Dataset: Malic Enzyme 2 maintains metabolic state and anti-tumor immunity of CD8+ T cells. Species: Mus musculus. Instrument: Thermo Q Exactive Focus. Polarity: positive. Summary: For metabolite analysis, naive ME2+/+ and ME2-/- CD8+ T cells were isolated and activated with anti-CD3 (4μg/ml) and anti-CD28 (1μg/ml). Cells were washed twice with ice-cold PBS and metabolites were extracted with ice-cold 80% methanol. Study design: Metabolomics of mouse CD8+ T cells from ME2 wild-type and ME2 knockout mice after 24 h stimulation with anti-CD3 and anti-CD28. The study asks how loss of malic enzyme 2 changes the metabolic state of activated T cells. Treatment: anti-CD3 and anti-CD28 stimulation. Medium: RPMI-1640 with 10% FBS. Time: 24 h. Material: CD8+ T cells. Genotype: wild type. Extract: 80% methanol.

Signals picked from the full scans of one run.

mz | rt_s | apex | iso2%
317.942 | 1503 | 1.3e5 | -
133.028 | 1503 | 1.1e5 | -
119.086 | 1504 | 2.3e6 | -
196.954 | 1504 | 7.7e5 | -
132.102 | 1504 | 7.4e5 | -
96.995 | 1504 | 7.1e5 | -
86.060 | 1504 | 6.0e5 | -
313.983 | 1504 | 5.7e5 | -
86.096 | 1504 | 5.6e5 | -
91.054 | 1504 | 4.6e5 | -
79.021 | 1504 | 4.1e5 | -
123.055 | 1504 | 3.9e5 | -
396.916 | 1504 | 2.8e5 | -
177.055 | 1504 | 2.5e5 | -
897.829 | 1504 | 2.3e5 | -
273.925 | 1504 | 2.1e5 | -
90.055 | 1504 | 2.0e5 | -
896.524 | 1504 | 2.0e5 | -
95.085 | 1504 | 1.9e5 | -
972.817 | 1504 | 1.9e5 | -
278.946 | 1504 | 1.8e5 | -
896.216 | 1504 | 1.6e5 | -
73.028 | 1504 | 1.5e5 | -
99.044 | 1504 | 1.4e5 | -
391.960 | 1504 | 1.2e5 | -
192.014 | 1504 | 1.2e5 | -
130.086 | 1504 | 1.2e5 | -
171.138 | 1504 | 1.1e5 | -
115.039 | 1504 | 1.1e5 | -
274.932 | 1505 | 1.6e6 | -
120.011 | 1505 | 1.1e6 | -
174.972 | 1505 | 6.6e5 | -
102.091 | 1505 | 6.4e5 | -
121.031 | 1505 | 4.8e5 | -
199.009 | 1505 | 3.8e5 | -
168.998 | 1505 | 3.4e5 | -
78.985 | 1505 | 2.8e5 | -
84.044 | 1505 | 2.2e5 | -
178.950 | 1505 | 1.8e5 | -
195.977 | 1505 | 1.7e5 | -
552.871 | 1505 | 1.5e5 | -
136.076 | 1505 | 1.5e5 | -
283.008 | 1505 | 1.5e5 | -
290.906 | 1505 | 1.4e5 | -
312.987 | 1505 | 1.4e5 | -
138.058 | 1505 | 1.2e5 | -
97.040 | 1505 | 1.2e5 | -
159.981 | 1505 | 1.2e5 | -
107.049 | 1505 | 1.2e5 | -
352.909 | 1506 | 3.4e5 | -
896.370 | 1506 | 3.1e5 | -
275.931 | 1506 | 2.7e5 | -
833.987 | 1506 | 2.3e5 | -
269.976 | 1506 | 2.2e5 | -
88.022 | 1506 | 1.8e5 | -
474.893 | 1506 | 1.3e5 | -
115.075 | 1506 | 1.2e5 | -
189.058 | 1507 | 3.5e5 | -
408.179 | 1507 | 1.9e5 | -
167.107 | 1507 | 1.6e5 | -
276.928 | 1507 | 1.4e5 | -
131.070 | 1507 | 1.4e5 | -
172.097 | 1507 | 1.3e5 | -
896.139 | 1507 | 2.2e5 | -
263.056 | 1507 | 1.9e5 | -
167.037 | 1507 | 1.2e5 | -
151.112 | 1507 | 1.1e5 | -
114.091 | 1508 | 1.8e6 | -
236.074 | 1508 | 7.6e5 | -
217.107 | 1508 | 5.1e5 | -
165.021 | 1508 | 2.8e5 | -
342.975 | 1508 | 2.6e5 | -
971.151 | 1508 | 2.5e5 | -
219.047 | 1509 | 1.7e6 | -
898.215 | 1509 | 2.0e5 | -
85.051 | 1509 | 1.9e5 | -
76.076 | 1509 | 1.6e5 | -
302.288 | 1510 | 3.4e5 | -
191.073 | 1510 | 2.4e5 | -
223.097 | 1510 | 1.4e5 | -
241.029 | 1510 | 1.1e5 | -
318.300 | 1511 | 3.0e5 | -
245.175 | 1511 | 2.8e5 | -
907.003 | 1511 | 1.8e5 | -
907.056 | 1511 | 1.7e5 | -
136.062 | 1511 | 1.6e5 | -
457.161 | 1511 | 1.4e5 | -
274.274 | 1512 | 1.4e6 | -
205.086 | 1512 | 1.1e6 | -
240.232 | 1512 | 5.4e5 | -
217.107 | 1512 | 4.5e5 | -
89.060 | 1512 | 3.2e5 | -
957.226 | 1512 | 3.1e5 | -
327.008 | 1512 | 3.0e5 | -
228.232 | 1512 | 2.7e5 | -
957.452 | 1512 | 2.6e5 | -
246.243 | 1513 | 3.0e5 | -
986.902 | 1513 | 2.5e5 | -
288.290 | 1513 | 2.2e5 | -
185.081 | 1513 | 1.3e5 | -
115.095 | 1513 | 1.3e5 | -
301.285 | 1514 | 1.8e6 | -
280.263 | 1514 | 4.9e5 | -
957.394 | 1514 | 3.0e5 | -
957.338 | 1514 | 2.5e5 | -
188.139 | 1514 | 1.2e5 | -
256.263 | 1515 | 4.8e5 | -
360.986 | 1515 | 3.2e5 | -
972.983 | 1515 | 2.1e5 | -
897.907 | 1516 | 4.4e5 | -
972.566 | 1516 | 4.3e5 | -
897.754 | 1516 | 3.9e5 | -
896.447 | 1516 | 3.3e5 | -
896.525 | 1516 | 3.3e5 | -
328.267 | 1516 | 3.2e5 | -
898.137 | 1516 | 2.9e5 | -
198.185 | 1516 | 2.1e5 | -
346.277 | 1517 | 6.6e5 | -
971.067 | 1517 | 6.3e5 | -
896.216 | 1517 | 4.8e5 | -
304.230 | 1517 | 4.5e5 | -
284.295 | 1517 | 4.1e5 | -
971.235 | 1517 | 3.9e5 | -
972.482 | 1517 | 3.7e5 | -
957.171 | 1517 | 3.3e5 | -
972.398 | 1517 | 3.3e5 | -
970.482 | 1517 | 3.1e5 | -
906.899 | 1517 | 3.1e5 | -
896.293 | 1517 | 2.9e5 | -
330.337 | 1517 | 2.3e5 | -
974.481 | 1517 | 2.2e5 | -
255.232 | 1517 | 1.6e5 | -
970.734 | 1517 | 8.7e5 | -
970.650 | 1517 | 7.5e5 | -
972.649 | 1517 | 7.4e5 | -
336.326 | 1517 | 5.2e5 | -
896.140 | 1517 | 4.9e5 | -
896.371 | 1517 | 4.8e5 | -
290.269 | 1517 | 4.0e5 | -
310.310 | 1517 | 3.8e5 | -
150.027 | 1517 | 3.6e5 | -
321.315 | 1517 | 3.2e5 | -
986.720 | 1517 | 2.6e5 | -
262.238 | 1517 | 2.2e5 | -
846.294 | 1517 | 2.1e5 | -
383.399 | 1517 | 2.0e5 | -
302.144 | 1517 | 1.7e5 | -
117.102 | 1517 | 1.4e5 | -
228.196 | 1518 | 1.3e6 | -
391.284 | 1518 | 1.3e6 | -
226.180 | 1518 | 4.8e5 | -
970.565 | 1518 | 4.6e5 | -
896.062 | 1518 | 4.4e5 | -
834.995 | 1518 | 3.0e5 | -
381.297 | 1518 | 2.4e5 | -
675.677 | 1518 | 2.2e5 | -
155.107 | 1518 | 1.8e5 | -
413.266 | 1519 | 5.9e5 | -
972.815 | 1519 | 4.2e5 | -
209.153 | 1519 | 3.3e5 | -
974.397 | 1519 | 3.2e5 | -
125.107 | 1519 | 2.5e5 | -
340.357 | 1519 | 1.4e5 | -
971.151 | 1520 | 4.5e5 | -
419.315 | 1520 | 2.4e5 | -
973.066 | 1520 | 2.3e5 | -
376.298 | 1520 | 1.7e5 | -
366.373 | 1521 | 2.3e5 | -
974.227 | 1521 | 1.5e5 | -
974.144 | 1522 | 2.1e5 | -
907.057 | 1522 | 2.1e5 | -
175.087 | 1522 | 2.0e5 | -
149.060 | 1522 | 1.2e5 | -
80.049 | 1523 | 1.4e6 | -
161.071 | 1523 | 8.0e5 | -
358.368 | 1523 | 5.6e5 | -
156.138 | 1523 | 5.2e5 | -
179.118 | 1523 | 3.1e5 | -
122.096 | 1523 | 1.2e5 | -
218.211 | 1524 | 3.9e5 | -
217.107 | 1525 | 3.6e5 | -
974.563 | 1526 | 2.2e5 | -
316.188 | 1526 | 2.0e5 | -
142.123 | 1526 | 1.8e5 | -
169.076 | 1527 | 6.4e5 | -
896.371 | 1527 | 2.9e5 | -
366.321 | 1527 | 1.3e5 | -
167.154 | 1528 | 2.0e5 | -
276.196 | 1528 | 2.3e5 | -
346.946 | 1528 | 1.6e5 | -
187.999 | 1528 | 1.4e5 | -
202.180 | 1528 | 1.3e5 | -
379.305 | 1528 | 1.1e5 | -
986.630 | 1529 | 1.7e5 | -
299.059 | 1529 | 1.7e5 | -
974.399 | 1529 | 1.6e5 | -
299.258 | 1529 | 1.4e5 | -
325.151 | 1529 | 1.4e5 | -
98.984 | 1531 | 2.9e5 | -
321.240 | 1532 | 2.6e5 | -
